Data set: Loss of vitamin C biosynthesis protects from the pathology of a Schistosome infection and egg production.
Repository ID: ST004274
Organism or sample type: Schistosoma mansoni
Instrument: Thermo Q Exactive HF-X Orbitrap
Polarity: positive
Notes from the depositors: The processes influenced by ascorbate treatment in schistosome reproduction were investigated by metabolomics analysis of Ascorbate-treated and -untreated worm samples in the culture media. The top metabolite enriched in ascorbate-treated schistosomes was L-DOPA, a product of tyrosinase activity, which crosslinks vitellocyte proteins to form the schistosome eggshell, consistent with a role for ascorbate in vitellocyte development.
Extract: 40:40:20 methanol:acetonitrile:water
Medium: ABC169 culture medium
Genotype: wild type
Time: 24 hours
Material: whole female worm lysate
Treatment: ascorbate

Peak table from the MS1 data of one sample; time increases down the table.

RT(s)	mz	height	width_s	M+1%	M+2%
526	582.058	5.6e5	16	-	-
526	320.020	2.3e5	19	-	-
526	918.927	1.1e5	17	-	-
526	187.071	9.8e4	8	-	-
527	289.161	3.6e5	9	-	-
527	459.207	1.5e5	11	-	-
527	278.993	1.4e5	19	-	-
527	216.122	9.0e4	14	-	-
527	78.956	8.3e4	11	-	-
527	158.153	8.0e4	16	-	-
527	222.055	6.2e4	14	-	-
527	919.207	4.4e4	7	-	-
528	604.040	1.5e5	9	-	-
528	573.249	1.3e5	23	-	-
528	376.170	8.6e4	10	-	-
528	620.015	8.4e4	9	-	-
528	87.044	6.4e4	17	-	-
529	357.055	3.1e5	15	-	-
529	381.627	1.7e5	13	38	-
529	366.621	1.6e5	8	-	-
529	715.163	1.6e5	6	-	-
529	270.069	1.1e5	16	-	-
529	373.029	1.0e5	13	-	-
529	333.168	9.2e4	23	-	-
529	145.133	8.3e4	11	-	-
529	168.068	6.5e4	10	-	-
529	398.127	5.7e4	8	-	-
529	170.128	4.8e4	6	-	-
531	456.161	6.3e5	14	29	-
531	221.076	3.0e5	19	-	-
531	278.097	2.0e5	11	-	-
531	116.073	1.6e5	24	-	-
531	175.082	1.3e5	10	-	-
531	123.058	1.2e5	14	-	-
531	668.023	1.2e5	16	-	-
531	360.148	1.2e5	8	-	-
531	376.145	1.0e5	15	-	-
531	167.081	9.5e4	14	-	-
531	171.076	6.9e4	22	-	-
531	81.070	5.7e4	9	-	-
531	278.086	4.9e4	6	-	-
532	172.116	1.0e5	18	-	-
533	346.040	2.5e5	11	-	-
533	295.149	1.2e5	14	-	-
533	715.052	9.6e4	15	-	-
533	100.112	9.0e4	26	-	-
533	108.044	7.5e4	14	-	-
533	519.177	6.8e4	15	-	-
534	112.050	8.5e5	11	-	-
534	248.087	7.2e5	14	-	-
534	325.042	7.1e5	9	-	-
534	331.052	2.2e5	11	-	-
534	347.024	1.7e5	10	-	-
534	362.014	8.2e4	6	-	-
534	381.149	5.8e4	10	-	-
535	324.058	9.5e5	10	13	-
535	447.066	8.1e5	13	12	-
535	97.028	8.0e5	22	-	-
535	355.010	2.1e5	9	-	-
535	114.073	8.7e4	11	-	-
535	308.107	7.2e4	9	-	-
536	122.071	7.9e5	32	-	-
536	415.136	1.4e5	9	-	-
536	806.567	1.4e5	26	-	-
536	357.007	1.3e5	8	-	-
536	124.039	1.3e5	15	-	-
536	442.964	1.2e5	9	-	-
536	836.614	1.2e5	33	-	-
536	359.006	1.1e5	7	-	-
536	212.105	8.4e4	25	-	-
536	505.009	6.4e4	10	-	-
536	313.175	5.6e4	10	-	-
537	305.108	1.9e5	11	-	-
537	492.240	1.7e5	10	-	-
537	804.062	1.4e5	9	-	-
537	130.159	1.0e5	17	-	-
537	166.051	7.6e4	11	-	-
537	180.086	6.4e4	9	-	-
539	265.111	1.6e6	55	-	-
539	144.047	2.5e5	54	-	-
539	950.594	2.0e5	6	-	-
539	168.065	1.6e5	14	-	-
539	150.058	1.4e5	47	-	-
539	215.094	9.6e4	31	-	-
539	179.048	9.4e4	13	-	-
539	82.065	8.5e4	15	-	-
539	212.114	7.3e4	6	-	-
539	199.107	6.1e4	6	-	-
539	809.587	5.9e4	16	-	-
540	226.154	8.8e5	24	-	-
540	149.023	5.6e5	87	-	-
540	411.159	3.9e5	10	-	-
540	426.989	2.9e5	15	-	-
540	347.166	2.8e5	9	-	-
540	464.233	2.7e5	11	-	-
540	768.120	2.6e5	15	30	-
540	646.043	2.1e5	15	-	-
540	760.583	1.9e5	27	-	-
540	337.171	1.8e5	9	-	-
540	804.184	1.4e5	6	-	-
